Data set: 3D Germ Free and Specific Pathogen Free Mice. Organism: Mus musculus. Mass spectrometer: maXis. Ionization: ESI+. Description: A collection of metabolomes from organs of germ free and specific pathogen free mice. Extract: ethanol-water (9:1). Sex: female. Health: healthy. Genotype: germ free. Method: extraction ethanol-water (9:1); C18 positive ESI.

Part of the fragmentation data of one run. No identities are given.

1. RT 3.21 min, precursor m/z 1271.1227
107.0789	5
160.0474	8
161.0495	5
174.0588	11
191.0827	6
192.0482	8
194.0564	5
333.0912	6
350.1166	100
350.1872	5
350.3411	5
351.1165	35
352.1115	9
352.1406	5
522.2093	7
922.0041	24
1108.4845	5
1159.9967	5

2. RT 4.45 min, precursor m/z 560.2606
110.0820	11
115.0906	11
126.0261	14
164.9356	9
191.0361	14
233.0835	10
257.1100	12
267.1636	9
268.9340	13
293.1684	10
354.1300	11
366.9930	10
396.0378	13
427.1987	9
434.4189	13
440.1761	12
535.3091	10
560.2560	100

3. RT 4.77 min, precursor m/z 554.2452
81.0789	11
115.9665	8
117.0736	9
148.0093	11
229.1610	8
267.1472	12
377.2423	8
413.2588	15
423.2470	10
429.2552	10
434.3400	8
436.8707	8
502.2673	8
520.2771	8
520.7563	8
536.2243	13
552.3583	10
554.2429	100

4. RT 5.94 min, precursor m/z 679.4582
230.8706	11
261.0937	14
278.0594	12
292.1926	10
334.9566	16
343.2105	9
361.1259	12
373.1613	13
377.2041	10
386.8080	12
432.7841	10
504.8001	11
535.0611	9
536.2573	12
541.2125	10
570.8736	11
675.1426	10
679.4617	100

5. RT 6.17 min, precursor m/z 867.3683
96.9343	10
136.0887	6
282.7056	7
331.0857	7
369.2162	7
389.1881	6
393.3008	6
438.1804	7
453.1637	100
454.1681	39
455.1660	12
455.2214	7
526.9939	8
555.1788	7
578.0986	6
587.0081	7
601.9355	7
673.0258	6

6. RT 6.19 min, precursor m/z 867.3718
151.0818	3
207.1458	4
211.9308	3
240.0356	5
263.1532	3
358.0235	4
371.0789	3
413.2670	3
419.4973	4
423.4640	4
437.1930	8
438.1848	5
451.2592	7
453.1649	100
453.2321	6
454.1718	23
455.1665	17
456.1775	6

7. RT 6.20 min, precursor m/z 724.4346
119.0953	12
167.0741	14
188.0969	13
308.2339	11
310.1423	15
310.2299	13
350.1425	14
359.2130	11
365.1143	16
397.0789	12
411.1039	11
414.9862	11
436.9499	13
437.1942	100
438.1985	25
454.2030	12
488.8760	11
587.0855	11

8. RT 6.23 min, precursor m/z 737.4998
115.0394	14
117.0994	15
186.1256	12
237.0729	14
317.1831	13
324.1527	13
332.1464	16
333.1688	16
337.0661	12
405.1685	12
437.1822	20
438.1831	13
455.1015	14
545.0619	14
553.6018	14
646.5732	12
684.3412	15
737.5020	100

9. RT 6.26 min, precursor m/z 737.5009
135.0843	11
164.9356	14
166.9251	11
174.1251	11
179.0352	13
225.0840	16
231.1212	14
245.0972	11
253.8280	12
264.2733	11
323.2550	11
348.8864	11
409.1595	12
429.2513	14
462.9120	11
471.7038	13
699.1788	11
737.4952	100

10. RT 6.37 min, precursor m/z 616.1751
104.1174	6
184.0731	7
203.0297	5
266.8779	6
300.8593	5
349.8600	5
383.1884	7
388.8200	6
458.8029	5
470.2589	7
498.1585	11
529.0408	5
557.1613	42
558.1732	14
559.1699	5
579.1129	6
614.1846	10
616.1759	100

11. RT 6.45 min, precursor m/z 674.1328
232.0771	12
254.8393	14
291.0349	12
346.8214	14
387.2397	14
421.8130	16
519.1248	16
521.1398	29
521.7595	12
593.2474	13
594.1708	15
616.1763	100
616.2405	24
616.2861	14
617.1804	53
618.1813	17
656.1653	34
657.1675	13

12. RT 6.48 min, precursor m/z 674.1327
184.0730	8
197.1086	8
405.3406	9
499.1526	8
521.1392	18
539.1451	8
557.1637	8
558.1630	8
594.1686	14
614.1838	9
616.1758	100
617.1799	47
618.1785	10
619.1857	9
639.1493	10
654.1776	8
656.1616	25
657.1711	14

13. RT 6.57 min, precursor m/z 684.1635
195.0630	9
386.2063	9
391.0341	12
393.1596	11
499.2019	9
505.2292	10
521.1385	34
522.1349	20
525.5446	12
577.1488	9
594.1689	25
595.1644	36
608.1461	13
612.1727	21
623.3829	10
638.1487	10
656.1665	100
657.1667	27

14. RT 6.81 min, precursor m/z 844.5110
84.0514	11
104.1141	28
175.1441	11
341.2537	12
408.7009	10
451.2081	9
459.2466	36
460.2557	11
496.4157	9
518.3185	100
519.2375	10
519.3217	31
520.3148	16
546.2223	10
567.3900	9
616.1696	14
617.1849	11
749.0837	9

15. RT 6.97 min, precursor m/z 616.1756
56.0425	3
146.9884	3
167.1153	3
365.1336	3
413.2391	3
496.1199	3
555.1592	4
555.1953	5
556.1733	4
556.9285	4
557.1635	40
558.1658	9
558.2799	3
559.1640	3
602.1656	3
614.1805	13
614.2940	3
616.1772	100

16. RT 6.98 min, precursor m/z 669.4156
104.1134	9
118.0522	12
131.0946	8
133.0912	9
135.0844	8
191.1105	9
203.9826	10
231.1063	9
290.1677	8
357.1555	11
371.1658	14
415.1283	9
458.6795	9
470.3539	8
609.2740	8
613.3583	8
616.2010	13
669.4147	100

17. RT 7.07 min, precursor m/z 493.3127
121.9648	8
128.0559	9
136.9350	16
143.0318	8
164.9312	8
184.0790	19
200.1088	8
225.1079	10
239.1311	8
277.0096	9
282.2715	8
309.1735	8
333.6625	9
347.2361	8
444.2476	9
449.1715	8
453.0684	8
493.3100	100

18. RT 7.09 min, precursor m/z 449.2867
156.0971	10
169.1979	14
186.0904	11
196.9301	9
210.1520	10
218.0806	9
228.0341	11
299.8739	11
313.1497	12
317.1903	10
333.1326	12
335.8811	12
373.2188	13
380.7719	11
389.2081	11
403.2902	10
409.2038	10
449.2843	100

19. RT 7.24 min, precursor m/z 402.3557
97.0754	12
123.1223	10
146.0309	9
149.1410	12
176.9881	12
183.1440	9
194.1507	8
199.1176	8
225.0873	10
237.0426	8
252.2410	8
253.1890	8
283.2628	100
284.2676	22
341.1791	9
341.2287	8
353.1696	10
359.1884	12

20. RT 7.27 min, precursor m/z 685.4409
249.1627	11
255.1186	11
332.3023	10
337.1008	9
339.1605	9
343.2126	11
359.1770	12
365.1322	22
365.2054	100
365.2533	19
366.2054	22
367.2179	27
372.2516	10
420.1490	10
463.3292	11
464.3396	11
525.3755	11
605.4201	14

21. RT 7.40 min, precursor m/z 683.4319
184.0786	12
280.1913	12
292.0870	12
335.1236	12
341.3016	12
366.2097	11
392.8438	12
445.2534	12
475.9701	12
479.0020	12
481.2887	16
527.2770	16
551.1862	14
579.1507	11
643.0497	12
654.9959	14
680.4880	13
683.4309	100

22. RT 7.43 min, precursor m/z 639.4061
90.0723	8
146.9931	8
184.0743	18
279.9320	10
302.1743	9
315.2003	10
340.2194	8
341.1586	9
360.2159	8
361.0388	9
363.2455	8
365.1030	8
365.1585	8
366.3194	12
403.8533	9
493.2106	9
536.2111	9
639.4070	100

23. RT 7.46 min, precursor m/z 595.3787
124.0879	9
127.0838	9
137.1389	9
164.9254	9
186.1202	9
287.0471	8
301.1434	14
315.1875	11
316.1573	9
317.2409	15
318.1149	8
319.2242	17
321.2379	9
333.1580	9
341.1438	9
469.2462	8
537.4130	16
595.3792	100

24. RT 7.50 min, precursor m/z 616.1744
101.0773	11
148.9393	10
195.0959	10
202.0478	10
222.8824	10
288.1087	10
301.1469	19
308.2092	9
313.1634	11
336.2634	11
337.1044	15
439.2627	10
543.1788	11
555.1674	10
557.1558	24
558.1630	17
614.1716	12
616.1725	100

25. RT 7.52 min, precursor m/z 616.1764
107.9692	12
125.0839	13
127.0814	12
132.1593	11
151.0841	14
204.1782	12
279.7587	13
335.1453	11
337.1068	12
341.3125	11
375.2410	11
390.2751	11
446.2101	13
557.0772	13
557.1589	43
575.1390	12
614.1959	12
616.1793	100

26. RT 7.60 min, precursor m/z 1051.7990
156.0507	11
267.2156	8
301.1385	8
329.2150	7
491.4595	12
526.8073	8
528.7526	9
537.3934	100
538.1046	11
538.3976	51
539.4058	12
588.3337	7
656.9156	11
670.0695	7
712.3228	7
867.0602	8
879.9263	10
1001.1677	9

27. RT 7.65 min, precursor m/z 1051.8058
104.1133	11
273.1819	8
277.1386	11
317.0699	8
365.1371	10
428.9466	9
451.2382	8
535.9441	8
536.4274	11
537.3950	100
537.8071	8
538.3955	60
539.1702	9
539.3948	23
540.3965	9
619.2352	11
623.0052	8
686.1887	9

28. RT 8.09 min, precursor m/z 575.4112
139.8241	15
164.9407	13
187.1357	12
212.9679	18
217.1422	14
252.0923	13
262.9887	14
277.2245	14
279.1541	12
283.2608	13
298.9244	13
299.1272	12
308.2605	16
321.2353	14
404.2406	13
407.9219	13
509.3206	13
575.4139	100

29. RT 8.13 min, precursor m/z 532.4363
93.0409	24
99.1207	19
115.0265	19
116.0308	16
133.0384	16
133.1071	17
142.9534	16
143.0217	100
144.0248	33
159.1015	22
162.0358	23
164.9222	16
205.0513	18
211.1993	18
239.1556	17
247.2086	24
347.2213	18
411.1765	17

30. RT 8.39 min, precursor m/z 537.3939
142.9533	2
161.1286	3
198.9912	2
210.0568	2
213.1536	2
237.1065	2
270.2133	2
283.0768	2
298.0178	3
319.2255	2
322.7798	2
331.1545	2
340.0212	2
351.2554	2
369.2090	3
370.2063	2
433.2139	3
537.3925	100
